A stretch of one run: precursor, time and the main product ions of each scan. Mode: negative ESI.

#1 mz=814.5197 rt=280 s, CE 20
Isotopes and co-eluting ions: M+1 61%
| m/z | rel. int. |
|---|---|
| 45.9905 | 6 |
| 78.9748 | 11 |
| 106.1370 | 5 |
| 108.0371 | 7 |
| 130.9020 | 5 |
| 135.1584 | 5 |
| 139.8977 | 5 |
| 141.0152 | 8 |
| 155.0715 | 11 |
| 178.9112 | 5 |
| 198.0255 | 9 |
| 265.1442 | 18 |
| 277.1325 | 5 |
| 351.2179 | 24 |
| 403.2631 | 14 |
| 434.2568 | 8 |
| 464.3213 | 5 |
| 471.0077 | 10 |
| 480.3026 | 9 |
| 487.0020 | 9 |
| 488.9435 | 9 |
| 508.2557 | 8 |
| 509.2277 | 6 |
| 538.5504 | 4 |
| 544.0074 | 8 |
| 569.2484 | 8 |
| 597.7756 | 8 |
| 643.8596 | 7 |
| 702.4676 | 6 |
| 750.1770 | 5 |
| 754.4852 | 5 |
| 756.4909 | 11 |
| 791.5247 | 6 |
| 796.5052 | 16 |
| 797.5193 | 13 |
| 814.5234 | 100 |

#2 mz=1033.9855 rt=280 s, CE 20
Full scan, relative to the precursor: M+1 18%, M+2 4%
| m/z | rel. int. |
|---|---|
| 68.9958 | 5 |
| 112.9854 | 100 |
| 158.9738 | 1 |
| 258.0360 | 1 |
| 391.2690 | 1 |
| 578.3723 | 1 |
| 974.4106 | 1 |
| 1033.9830 | 4 |

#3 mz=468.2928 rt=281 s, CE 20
| m/z | rel. int. |
|---|---|
| 45.9933 | 3 |
| 47.0185 | 3 |
| 59.0140 | 22 |
| 60.0184 | 3 |
| 61.9887 | 100 |
| 82.9771 | 2 |
| 102.8765 | 3 |
| 141.0158 | 11 |
| 159.9272 | 3 |
| 181.8654 | 1 |
| 183.0055 | 2 |
| 223.0208 | 3 |
| 224.7544 | 2 |
| 304.9952 | 2 |
| 305.1901 | 1 |
| 380.1450 | 2 |
| 402.0305 | 1 |
| 407.2783 | 4 |
| 408.2824 | 65 |
| 408.7473 | 1 |
| 409.0916 | 1 |
| 409.2826 | 6 |
| 430.4705 | 1 |

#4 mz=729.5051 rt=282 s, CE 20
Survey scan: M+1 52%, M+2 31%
| m/z | rel. int. |
|---|---|
| 40.9543 | 9 |
| 78.0388 | 3 |
| 100.9334 | 7 |
| 101.9166 | 4 |
| 112.9859 | 6 |
| 115.0782 | 8 |
| 152.9556 | 3 |
| 167.0153 | 3 |
| 186.1964 | 3 |
| 202.9210 | 3 |
| 277.1729 | 3 |
| 281.2495 | 22 |
| 297.2469 | 11 |
| 298.2473 | 8 |
| 319.2241 | 3 |
| 325.2811 | 6 |
| 347.0135 | 5 |
| 364.2704 | 3 |
| 382.4725 | 5 |
| 384.2018 | 5 |
| 415.6870 | 8 |
| 431.2504 | 6 |
| 437.4488 | 5 |
| 446.4489 | 3 |
| 466.1258 | 2 |
| 518.8699 | 3 |
| 542.4065 | 2 |
| 546.6610 | 6 |
| 554.6359 | 3 |
| 616.4094 | 4 |
| 617.9290 | 2 |
| 637.1140 | 4 |
| 647.4860 | 5 |
| 659.8378 | 6 |
| 699.4901 | 3 |
| 729.5044 | 100 |

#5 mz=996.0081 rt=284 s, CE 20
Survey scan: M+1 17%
| m/z | rel. int. |
|---|---|
| 83.0151 | 7 |
| 103.9899 | 5 |
| 111.0038 | 8 |
| 116.9692 | 15 |
| 141.0179 | 5 |
| 151.0187 | 8 |
| 171.8200 | 6 |
| 223.0169 | 9 |
| 291.1999 | 21 |
| 341.9348 | 14 |
| 357.9283 | 46 |
| 369.9498 | 10 |
| 379.9346 | 60 |
| 465.9694 | 6 |
| 469.9417 | 100 |
| 470.9323 | 4 |
| 481.9634 | 6 |
| 499.5579 | 9 |
| 581.9597 | 70 |
| 582.9527 | 5 |
| 592.6563 | 11 |
| 593.9872 | 6 |
| 603.9616 | 50 |
| 662.1965 | 10 |
| 693.9710 | 27 |
| 694.9814 | 4 |
| 705.9905 | 21 |
| 725.9187 | 10 |
| 789.9942 | 11 |
| 805.9854 | 32 |
| 821.9948 | 12 |
| 827.9813 | 9 |
| 878.7215 | 9 |
| 936.4391 | 14 |
| 945.9480 | 9 |
| 956.0540 | 8 |

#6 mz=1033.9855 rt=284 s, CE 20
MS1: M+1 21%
| m/z | rel. int. |
|---|---|
| 68.9961 | 10 |
| 112.9856 | 100 |
| 122.9709 | 1 |
| 164.9386 | 1 |
| 343.8265 | 1 |
| 962.8709 | 1 |
| 1033.9874 | 4 |

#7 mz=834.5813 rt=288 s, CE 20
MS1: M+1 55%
| m/z | rel. int. |
|---|---|
| 61.9888 | 5 |
| 158.9740 | 4 |
| 186.9096 | 6 |
| 204.9407 | 5 |
| 239.1033 | 4 |
| 253.2134 | 6 |
| 256.2360 | 4 |
| 296.2343 | 8 |
| 297.2393 | 14 |
| 298.2413 | 7 |
| 321.1952 | 4 |
| 357.7462 | 7 |
| 382.7307 | 7 |
| 396.4619 | 4 |
| 445.0049 | 4 |
| 452.8120 | 7 |
| 456.0302 | 4 |
| 470.2010 | 4 |
| 527.9739 | 4 |
| 528.2074 | 6 |
| 540.3682 | 7 |
| 582.0134 | 6 |
| 599.3686 | 4 |
| 629.3470 | 4 |
| 634.8188 | 6 |
| 670.0259 | 8 |
| 697.6221 | 4 |
| 701.4172 | 5 |
| 715.4762 | 3 |
| 716.9180 | 3 |
| 748.9017 | 3 |
| 760.5497 | 100 |
| 761.5631 | 7 |
| 797.7154 | 3 |
| 816.9872 | 3 |
| 834.5820 | 16 |

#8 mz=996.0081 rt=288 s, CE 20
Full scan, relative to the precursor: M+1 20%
| m/z | rel. int. |
|---|---|
| 85.0077 | 31 |
| 111.0076 | 34 |
| 122.9677 | 23 |
| 131.0104 | 24 |
| 151.0198 | 19 |
| 155.9999 | 12 |
| 185.9369 | 11 |
| 201.8813 | 16 |
| 357.9298 | 100 |
| 379.9359 | 20 |
| 469.9446 | 60 |
| 470.3819 | 9 |
| 475.7102 | 10 |
| 481.9607 | 10 |
| 502.9581 | 13 |
| 503.9637 | 14 |
| 512.9291 | 9 |
| 529.2043 | 10 |
| 549.6876 | 10 |
| 581.9595 | 88 |
| 582.9609 | 10 |
| 593.9794 | 51 |
| 603.9557 | 47 |
| 687.7629 | 10 |
| 693.9698 | 49 |
| 705.9898 | 24 |
| 727.9683 | 13 |
| 778.7527 | 10 |
| 805.9827 | 91 |
| 810.2683 | 12 |
| 827.8715 | 15 |
| 827.9411 | 12 |
| 839.2482 | 12 |
| 927.4747 | 10 |
| 951.4069 | 8 |
| 964.5824 | 10 |

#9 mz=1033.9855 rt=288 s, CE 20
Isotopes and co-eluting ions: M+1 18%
| m/z | rel. int. |
|---|---|
| 68.9953 | 7 |
| 112.9855 | 100 |
| 584.7914 | 1 |
| 1033.9830 | 3 |

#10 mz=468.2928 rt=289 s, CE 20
| m/z | rel. int. |
|---|---|
| 59.0138 | 19 |
| 60.0157 | 4 |
| 61.9887 | 100 |
| 62.0244 | 1 |
| 62.0627 | 1 |
| 80.8853 | 2 |
| 96.9752 | 1 |
| 100.9647 | 2 |
| 141.0154 | 22 |
| 183.0022 | 3 |
| 223.0181 | 4 |
| 224.9941 | 1 |
| 290.7874 | 1 |
| 304.9399 | 2 |
| 308.8603 | 1 |
| 345.7816 | 1 |
| 353.9298 | 1 |
| 366.9614 | 2 |
| 407.2797 | 7 |
| 408.2837 | 48 |
| 408.4171 | 2 |
| 409.3658 | 1 |
| 448.8825 | 1 |
| 457.1960 | 1 |

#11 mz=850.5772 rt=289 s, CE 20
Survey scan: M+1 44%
| m/z | rel. int. |
|---|---|
| 84.0154 | 7 |
| 99.0226 | 8 |
| 100.0298 | 6 |
| 137.0516 | 3 |
| 179.2087 | 5 |
| 182.0530 | 4 |
| 225.1505 | 5 |
| 255.2323 | 23 |
| 295.2249 | 28 |
| 332.0036 | 7 |
| 364.1908 | 6 |
| 374.2938 | 4 |
| 398.2422 | 5 |
| 462.2925 | 3 |
| 471.2643 | 5 |
| 563.3612 | 6 |
| 578.3486 | 7 |
| 619.4153 | 5 |
| 675.4455 | 3 |
| 686.4877 | 4 |
| 687.4532 | 4 |
| 688.4558 | 8 |
| 705.4736 | 6 |
| 758.5314 | 34 |
| 760.5463 | 5 |
| 763.4937 | 12 |
| 772.3820 | 3 |
| 772.5464 | 12 |
| 776.5440 | 100 |
| 777.5476 | 16 |
| 786.0497 | 5 |
| 790.5515 | 13 |
| 792.3559 | 5 |
| 814.5175 | 4 |
| 832.4673 | 6 |
| 850.5810 | 31 |

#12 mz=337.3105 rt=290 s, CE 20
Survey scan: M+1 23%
| m/z | rel. int. |
|---|---|
| 337.3111 | 100 |

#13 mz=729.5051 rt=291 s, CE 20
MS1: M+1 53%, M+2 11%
| m/z | rel. int. |
|---|---|
| 65.0024 | 7 |
| 125.0956 | 6 |
| 145.0578 | 7 |
| 171.7929 | 3 |
| 260.2961 | 8 |
| 278.9984 | 5 |
| 279.9104 | 2 |
| 281.2495 | 44 |
| 283.2634 | 3 |
| 297.2434 | 25 |
| 333.2769 | 6 |
| 337.2518 | 4 |
| 377.7703 | 2 |
| 419.2540 | 7 |
| 431.2569 | 4 |
| 432.0872 | 2 |
| 447.2350 | 2 |
| 449.2613 | 2 |
| 466.2085 | 4 |
| 466.2605 | 4 |
| 468.1087 | 7 |
| 469.8315 | 5 |
| 472.2838 | 4 |
| 478.2148 | 2 |
| 485.4147 | 2 |
| 487.2008 | 4 |
| 489.4494 | 4 |
| 492.8856 | 6 |
| 500.8793 | 5 |
| 504.9864 | 3 |
| 528.8769 | 3 |
| 566.1857 | 2 |
| 642.2910 | 3 |
| 696.3839 | 1 |
| 710.9666 | 4 |
| 729.5062 | 100 |

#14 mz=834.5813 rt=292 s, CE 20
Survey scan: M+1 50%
| m/z | rel. int. |
|---|---|
| 85.0057 | 2 |
| 121.1550 | 1 |
| 140.0129 | 6 |
| 211.0549 | 1 |
| 249.7253 | 3 |
| 255.2332 | 5 |
| 297.2402 | 5 |
| 302.1730 | 2 |
| 305.2920 | 1 |
| 343.1308 | 2 |
| 345.6588 | 3 |
| 348.1182 | 2 |
| 369.7894 | 3 |
| 384.8821 | 2 |
| 419.2448 | 2 |
| 471.1208 | 2 |
| 475.8094 | 2 |
| 487.0545 | 2 |
| 506.2756 | 2 |
| 593.2095 | 3 |
| 599.6603 | 2 |
| 602.4985 | 2 |
| 651.2875 | 2 |
| 666.9885 | 1 |
| 679.8571 | 1 |
| 685.8691 | 3 |
| 760.5483 | 100 |
| 760.7501 | 1 |
| 760.8616 | 2 |
| 760.8843 | 3 |
| 761.5224 | 4 |
| 761.5500 | 10 |
| 775.5143 | 2 |
| 793.3589 | 5 |
| 830.1324 | 2 |
| 834.5842 | 26 |

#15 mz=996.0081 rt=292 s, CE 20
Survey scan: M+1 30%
| m/z | rel. int. |
|---|---|
| 156.1649 | 7 |
| 181.0700 | 11 |
| 245.9124 | 12 |
| 266.0630 | 6 |
| 356.7028 | 9 |
| 357.9297 | 34 |
| 358.9377 | 6 |
| 367.1744 | 15 |
| 369.9431 | 6 |
| 379.9336 | 21 |
| 455.9950 | 7 |
| 464.8814 | 6 |
| 469.9435 | 79 |
| 481.9673 | 12 |
| 531.7253 | 12 |
| 565.9553 | 9 |
| 581.8790 | 15 |
| 581.9567 | 100 |
| 582.0048 | 8 |
| 593.9787 | 37 |
| 603.9557 | 28 |
| 608.6862 | 12 |
| 693.9713 | 31 |
| 743.1730 | 6 |
| 751.8561 | 7 |
| 752.6153 | 10 |
| 786.4003 | 7 |
| 789.9924 | 19 |
| 805.9889 | 52 |
| 806.9875 | 7 |
| 827.9813 | 16 |
| 874.4412 | 6 |
| 876.4874 | 6 |
| 905.3961 | 11 |
| 909.0261 | 14 |
| 963.7407 | 7 |

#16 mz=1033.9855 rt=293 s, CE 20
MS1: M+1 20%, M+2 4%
| m/z | rel. int. |
|---|---|
| 68.9956 | 9 |
| 112.9849 | 100 |
| 1033.9812 | 3 |

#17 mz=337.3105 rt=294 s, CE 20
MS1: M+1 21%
| m/z | rel. int. |
|---|---|
| 337.1706 | 1 |
| 337.3113 | 100 |

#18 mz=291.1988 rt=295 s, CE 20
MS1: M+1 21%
| m/z | rel. int. |
|---|---|
| 47.0594 | 12 |
| 79.9572 | 97 |
| 137.9569 | 11 |
| 140.1320 | 5 |
| 148.9546 | 4 |
| 175.0372 | 5 |
| 200.2083 | 7 |
| 229.2833 | 4 |
| 236.1240 | 8 |
| 291.1994 | 100 |

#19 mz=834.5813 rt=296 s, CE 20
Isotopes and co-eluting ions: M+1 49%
| m/z | rel. int. |
|---|---|
| 142.0224 | 1 |
| 255.2314 | 3 |
| 297.2413 | 9 |
| 454.4222 | 1 |
| 462.7695 | 1 |
| 692.8978 | 1 |
| 760.5490 | 100 |
| 761.0012 | 1 |
| 761.5169 | 1 |
| 761.5526 | 8 |
| 775.2722 | 1 |
| 775.5154 | 3 |
| 809.6331 | 1 |
| 834.5829 | 19 |

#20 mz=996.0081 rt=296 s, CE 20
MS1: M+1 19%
| m/z | rel. int. |
|---|---|
| 109.0283 | 6 |
| 111.0076 | 16 |
| 141.0135 | 19 |
| 186.1542 | 7 |
| 195.9722 | 8 |
| 267.9482 | 6 |
| 280.9776 | 14 |
| 357.9283 | 13 |
| 363.8659 | 5 |
| 373.8701 | 9 |
| 379.9310 | 13 |
| 422.1624 | 14 |
| 426.6979 | 16 |
| 469.9436 | 58 |
| 474.1123 | 9 |
| 581.9568 | 100 |
| 593.9811 | 13 |
| 603.9590 | 33 |
| 605.1592 | 5 |
| 618.5276 | 7 |
| 633.2518 | 10 |
| 692.5139 | 10 |
| 693.9724 | 30 |
| 704.9611 | 7 |
| 728.0035 | 6 |
| 728.3800 | 8 |
| 730.3978 | 9 |
| 790.9882 | 6 |
| 805.9819 | 54 |
| 806.4448 | 7 |
| 827.9767 | 7 |
| 854.4709 | 6 |
| 877.3428 | 16 |
| 913.5895 | 6 |
| 919.6389 | 12 |
| 939.2697 | 8 |

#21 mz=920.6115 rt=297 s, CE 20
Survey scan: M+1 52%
| m/z | rel. int. |
|---|---|
| 41.9184 | 5 |
| 46.9641 | 8 |
| 140.8575 | 5 |
| 217.8943 | 4 |
| 277.9777 | 1 |
| 280.0441 | 2 |
| 285.2260 | 4 |
| 325.1814 | 5 |
| 327.2095 | 4 |
| 343.8699 | 3 |
| 389.9720 | 2 |
| 426.3788 | 10 |
| 432.7373 | 2 |
| 438.2656 | 2 |
| 451.2859 | 4 |
| 461.2543 | 4 |
| 531.6690 | 2 |
| 584.9890 | 2 |
| 594.8936 | 4 |
| 622.3398 | 2 |
| 632.7250 | 2 |
| 719.2436 | 3 |
| 724.3560 | 4 |
| 742.0043 | 2 |
| 756.5193 | 2 |
| 786.9848 | 2 |
| 789.4924 | 3 |
| 804.4921 | 7 |
| 844.9758 | 2 |
| 860.5730 | 2 |
| 871.3613 | 3 |
| 877.1742 | 2 |
| 903.5445 | 2 |
| 907.4868 | 3 |
| 915.0080 | 2 |
| 920.6124 | 100 |

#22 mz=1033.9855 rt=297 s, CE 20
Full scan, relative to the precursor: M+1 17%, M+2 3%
| m/z | rel. int. |
|---|---|
| 68.9952 | 9 |
| 84.0823 | 2 |
| 112.9851 | 100 |
| 113.9902 | 1 |
| 476.2425 | 1 |
| 561.6478 | 1 |
| 581.9137 | 2 |
| 920.3693 | 1 |
| 1002.6711 | 1 |
| 1025.1107 | 1 |
| 1033.9818 | 3 |

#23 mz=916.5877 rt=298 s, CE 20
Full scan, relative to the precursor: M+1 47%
| m/z | rel. int. |
|---|---|
| 59.0140 | 5 |
| 61.9888 | 3 |
| 95.9959 | 3 |
| 134.0131 | 2 |
| 141.0171 | 100 |
| 141.0921 | 2 |
| 142.0520 | 2 |
| 153.0367 | 5 |
| 216.9413 | 3 |
| 234.2801 | 2 |
| 281.2492 | 2 |
| 302.8622 | 9 |
| 353.9910 | 3 |
| 363.2549 | 2 |
| 399.1812 | 3 |
| 504.7443 | 3 |
| 535.0803 | 2 |
| 543.6435 | 2 |
| 575.6766 | 8 |
| 582.1811 | 2 |
| 588.8997 | 2 |
| 628.8698 | 1 |
| 631.6352 | 3 |
| 635.2999 | 2 |
| 638.9758 | 6 |
| 682.7953 | 2 |
| 693.1413 | 3 |
| 731.5301 | 2 |
| 760.5422 | 7 |
| 790.9481 | 5 |
| 818.7977 | 2 |
| 834.5815 | 9 |
| 842.5550 | 3 |
| 843.5526 | 4 |
| 896.4802 | 4 |
| 896.7991 | 3 |

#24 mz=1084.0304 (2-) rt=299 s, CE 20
| m/z | rel. int. |
|---|---|
| 45.7978 | 2 |
| 47.9624 | 3 |
| 52.3142 | 2 |
| 69.1816 | 3 |
| 87.0081 | 5 |
| 95.1631 | 2 |
| 169.0485 | 4 |
| 169.7448 | 2 |
| 171.4378 | 4 |
| 184.0277 | 8 |
| 233.8739 | 2 |
| 238.5303 | 4 |
| 290.0869 | 51 |
| 332.0978 | 7 |
| 481.5641 | 3 |
| 551.1306 | 3 |
| 623.1978 | 4 |
| 656.5926 | 3 |
| 836.5425 | 4 |
| 917.4800 | 8 |
| 917.9833 | 6 |
| 930.1527 | 3 |
| 938.4819 | 16 |
| 939.5259 | 2 |
| 981.8734 | 2 |
| 1077.1569 | 2 |
| 1077.5596 | 2 |
| 1084.0323 | 100 |
| 1085.7576 | 2 |
| 1199.9120 | 3 |
| 1270.0005 | 2 |
| 1322.9656 | 4 |
| 1408.3105 | 2 |
| 1425.0715 | 4 |
| 1545.8743 | 2 |
| 1673.5442 | 3 |

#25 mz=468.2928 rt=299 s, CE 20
| m/z | rel. int. |
|---|---|
| 41.9431 | 1 |
| 45.9943 | 2 |
| 59.0138 | 22 |
| 60.0169 | 3 |
| 61.9881 | 100 |
| 96.9754 | 1 |
| 116.8574 | 1 |
| 116.9970 | 2 |
| 136.8649 | 3 |
| 141.0178 | 9 |
| 183.0056 | 1 |
| 187.0605 | 2 |
| 222.9314 | 2 |
| 223.0169 | 2 |
| 264.9062 | 1 |
| 265.0096 | 2 |
| 275.0883 | 1 |
| 356.2632 | 2 |
| 366.2429 | 2 |
| 388.2734 | 1 |
| 407.2801 | 2 |
| 408.2828 | 62 |
| 409.2820 | 6 |

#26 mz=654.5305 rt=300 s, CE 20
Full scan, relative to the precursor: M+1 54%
| m/z | rel. int. |
|---|---|
| 59.0131 | 4 |
| 71.0502 | 2 |
| 93.0699 | 4 |
| 143.0221 | 4 |
| 151.1078 | 3 |
| 217.1563 | 6 |
| 243.1465 | 4 |
| 249.1869 | 3 |
| 262.2139 | 4 |
| 265.2639 | 4 |
| 266.0117 | 2 |
| 275.2028 | 7 |
| 278.2094 | 5 |
| 282.2469 | 5 |
| 282.2815 | 3 |
| 283.2573 | 3 |
| 308.2940 | 31 |
| 310.2367 | 14 |
| 314.0422 | 4 |
| 324.2861 | 5 |
| 325.1746 | 4 |
| 338.0834 | 5 |
| 373.6759 | 2 |
| 406.9366 | 4 |
| 408.9158 | 2 |
| 476.4070 | 2 |
| 501.7895 | 3 |
| 544.4693 | 4 |
| 546.4871 | 10 |
| 558.4806 | 2 |
| 576.4241 | 2 |
| 576.4987 | 100 |
| 577.5006 | 11 |
| 577.6813 | 2 |
| 577.7303 | 3 |
| 615.3024 | 2 |

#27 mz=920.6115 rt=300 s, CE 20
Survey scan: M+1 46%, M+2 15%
| m/z | rel. int. |
|---|---|
| 79.9554 | 2 |
| 110.0356 | 1 |
| 118.8519 | 1 |
| 121.1396 | 1 |
| 124.0058 | 1 |
| 148.8782 | 1 |
| 206.2220 | 1 |
| 226.2685 | 1 |
| 284.1587 | 3 |
| 309.2023 | 2 |
| 325.1816 | 2 |
| 359.0068 | 1 |
| 360.1316 | 2 |
| 408.3193 | 4 |
| 430.1390 | 1 |
| 437.3324 | 1 |
| 456.8541 | 2 |
| 525.3500 | 1 |
| 528.2617 | 2 |
| 566.2681 | 2 |
| 641.4639 | 1 |
| 752.0528 | 1 |
| 784.8513 | 2 |
| 790.4792 | 3 |
| 805.4979 | 1 |
| 806.9874 | 1 |
| 812.1684 | 1 |
| 818.5012 | 1 |
| 834.2421 | 2 |
| 839.1976 | 1 |
| 875.0166 | 2 |
| 891.4110 | 1 |
| 920.6107 | 100 |

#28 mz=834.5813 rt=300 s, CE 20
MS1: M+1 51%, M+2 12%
| m/z | rel. int. |
|---|---|
| 52.9108 | 5 |
| 105.9838 | 2 |
| 113.0051 | 3 |
| 122.9170 | 4 |
| 189.1257 | 13 |
| 244.2153 | 6 |
| 255.2305 | 16 |
| 297.2461 | 6 |
| 311.2958 | 3 |
| 315.1025 | 9 |
| 329.8788 | 2 |
| 395.8328 | 9 |
| 437.5362 | 3 |
| 490.3814 | 4 |
| 545.9667 | 2 |
| 578.2637 | 3 |
| 579.5109 | 6 |
| 593.8771 | 2 |
| 613.3676 | 13 |
| 661.4333 | 2 |
| 662.0982 | 10 |
| 670.9269 | 3 |
| 670.9800 | 6 |
| 680.3482 | 2 |
| 707.6625 | 3 |
| 752.4821 | 3 |
| 760.4867 | 3 |
| 760.5492 | 100 |
| 761.2776 | 3 |
| 761.5529 | 10 |
| 769.4973 | 8 |
| 774.5507 | 6 |
| 775.5144 | 5 |
| 778.7694 | 8 |
| 831.6245 | 6 |
| 834.5846 | 33 |

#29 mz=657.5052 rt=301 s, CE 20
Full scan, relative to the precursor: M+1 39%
| m/z | rel. int. |
|---|---|
| 41.9976 | 2 |
| 61.9885 | 100 |
| 145.0491 | 3 |
| 172.0022 | 2 |
| 190.0967 | 1 |
| 221.1170 | 3 |
| 253.7504 | 1 |
| 281.2900 | 2 |
| 317.6951 | 3 |
| 342.7254 | 1 |
| 388.9971 | 2 |
| 410.8831 | 1 |
| 465.2486 | 2 |
| 513.2101 | 2 |
| 578.5061 | 2 |
| 591.0436 | 1 |
| 597.5496 | 2 |
| 597.6426 | 3 |
| 598.4333 | 1 |

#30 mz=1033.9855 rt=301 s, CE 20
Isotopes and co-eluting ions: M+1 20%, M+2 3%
| m/z | rel. int. |
|---|---|
| 68.9951 | 10 |
| 112.9854 | 100 |
| 394.9964 | 1 |
| 579.3444 | 1 |
| 601.4124 | 1 |
| 801.7448 | 2 |
| 1033.9921 | 4 |

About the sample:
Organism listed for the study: Mesocricetus auratus
MS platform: Agilent 6545 QTOF
Sample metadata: material: Brain; chromatography: Reversed phase; Agilent InfinityLab Poroshell 120 EC-C18 (100 x 3mm,2.7um)
Study: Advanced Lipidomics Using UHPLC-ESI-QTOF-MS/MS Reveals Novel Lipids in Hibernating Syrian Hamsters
